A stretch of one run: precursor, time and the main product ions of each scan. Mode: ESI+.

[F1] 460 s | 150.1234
120.0716:2 134.0905:16 135.0986:66 136.1012:5 150.1230:100

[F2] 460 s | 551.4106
230.9239:4 335.1568:4 370.2219:3 509.4082:4 511.3944:3 512.4591:3 549.3534:3 549.4565:4 551.4095:100

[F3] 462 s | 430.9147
158.9580:17 226.9523:13 412.3572:6 428.2363:4 428.3886:100 429.3919:90

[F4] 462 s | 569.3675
158.9575:99 226.9485:100 227.9514:14 322.8663:25 526.4044:14 527.4206:22 529.4073:18 566.3610:25 567.2659:27 567.4611:31

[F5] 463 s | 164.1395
134.0910:20 135.0993:19 146.0888:3 147.0885:5 148.1074:8 149.1150:20 164.1396:100

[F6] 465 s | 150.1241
120.0734:3 134.0900:16 135.0986:72 136.1025:8 150.1234:100

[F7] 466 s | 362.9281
158.9553:100

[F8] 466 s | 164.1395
134.0872:12 135.0988:16 148.1077:5 149.1155:26 164.1395:100

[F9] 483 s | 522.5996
270.3045:3 522.5961:100

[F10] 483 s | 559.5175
158.9571:7 226.9545:11 240.9103:6 280.9145:6 312.8766:7 330.8875:6 430.8854:4 557.3694:8 559.5170:100

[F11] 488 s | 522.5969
270.3156:5 522.5948:100

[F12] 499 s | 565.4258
158.9612:3 159.9723:1 226.9497:5 397.2459:1 525.3882:1 563.3735:1 565.4261:100

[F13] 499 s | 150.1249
120.0738:3 121.0849:1 134.0907:16 135.0990:71 136.1014:8 150.1229:100

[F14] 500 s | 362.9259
158.9599:100 360.1300:74 361.2435:56

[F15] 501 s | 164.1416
134.0896:19 135.0988:26 136.1036:6 148.1062:5 149.1147:31 164.1389:100

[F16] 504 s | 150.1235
120.0738:2 122.0883:2 134.0909:12 135.0988:72 136.1010:10 150.1235:100

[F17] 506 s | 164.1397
120.0723:3 134.0904:31 135.0998:33 136.1027:3 149.1132:45 164.1393:100

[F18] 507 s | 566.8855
158.9593:32 226.9487:100 390.8539:10 563.4816:6 564.4368:7

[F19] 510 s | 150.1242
120.0742:3 134.0904:11 135.0987:63 136.1013:7 150.1230:100

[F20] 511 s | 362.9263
158.9624:100

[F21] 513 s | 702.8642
150.1260:15 158.9602:21 226.9500:100 228.9625:10 362.9299:8 434.8544:7 460.7950:5 700.1078:8 700.4889:9

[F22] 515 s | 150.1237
120.0752:2 121.0819:2 134.0910:9 135.0995:61 136.1017:8 150.1247:100

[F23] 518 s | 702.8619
158.9580:46 202.1097:7 226.9504:100 294.9305:7 362.9292:13 434.8902:6 670.8817:9 699.3666:8 699.8789:10 700.8591:8

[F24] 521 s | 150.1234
120.0733:6 121.0809:2 134.0917:13 135.0994:75 136.1018:8 150.1235:100

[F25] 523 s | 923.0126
319.9315:43 321.9324:32 341.9334:41 545.9558:24 565.9618:44 657.9684:22 677.9729:69 678.9773:29 789.9920:100 923.0240:71

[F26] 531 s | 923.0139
319.9275:12 321.9298:34 341.9366:16 433.9409:32 451.9481:18 565.9642:29 677.9780:100 789.9935:59 791.0026:13 923.0117:77

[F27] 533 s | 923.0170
321.9262:26 433.9478:15 454.9410:17 545.9523:25 565.9502:21 657.9715:20 677.9729:97 789.9836:85 790.9786:29 923.0135:100

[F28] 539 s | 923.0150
250.9164:17 319.9326:15 321.9307:39 433.9410:31 453.9542:23 545.9586:17 565.9672:42 677.9780:82 789.9908:77 923.0136:100

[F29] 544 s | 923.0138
321.9313:30 453.9521:15 543.9520:10 565.9746:35 657.9675:12 677.9804:67 678.9708:17 789.9881:79 790.9989:16 923.0081:100

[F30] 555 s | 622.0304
391.9928:5 395.9734:7 415.9861:5 429.8480:9 477.9965:6 504.4630:8 513.2631:8 526.8004:6 539.9943:19 622.0285:100

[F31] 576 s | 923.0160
321.9273:42 341.9287:15 433.9366:19 453.9500:17 545.9556:18 565.9589:46 657.9690:17 677.9714:100 789.9918:66 923.0071:78

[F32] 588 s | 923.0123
321.9316:28 451.9536:23 453.9478:19 545.9548:19 563.9614:18 565.9650:38 677.9779:98 789.9850:81 791.0040:18 923.0135:100

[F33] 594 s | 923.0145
321.9283:37 431.9564:18 453.9462:33 545.9486:21 565.9640:48 677.9766:90 678.9754:19 789.9886:77 790.9905:22 923.0126:100

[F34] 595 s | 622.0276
329.9604:8 391.1266:8 392.8137:7 431.1042:9 455.9772:10 475.9787:15 477.9867:17 539.9960:21 567.6312:10 622.0333:100

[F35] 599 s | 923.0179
321.9252:17 451.9528:16 453.9520:18 565.9687:31 675.9816:15 677.9805:100 678.9668:17 789.9908:66 790.9893:14 923.0183:66

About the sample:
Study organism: Multiple
MS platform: micrOTOF-Q II
Preparation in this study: Ethyl acetate extracts of isolate cultures; LC-MS on micrOTOF-Q II.
Strain: isolate 201
Extract: ethyl acetate
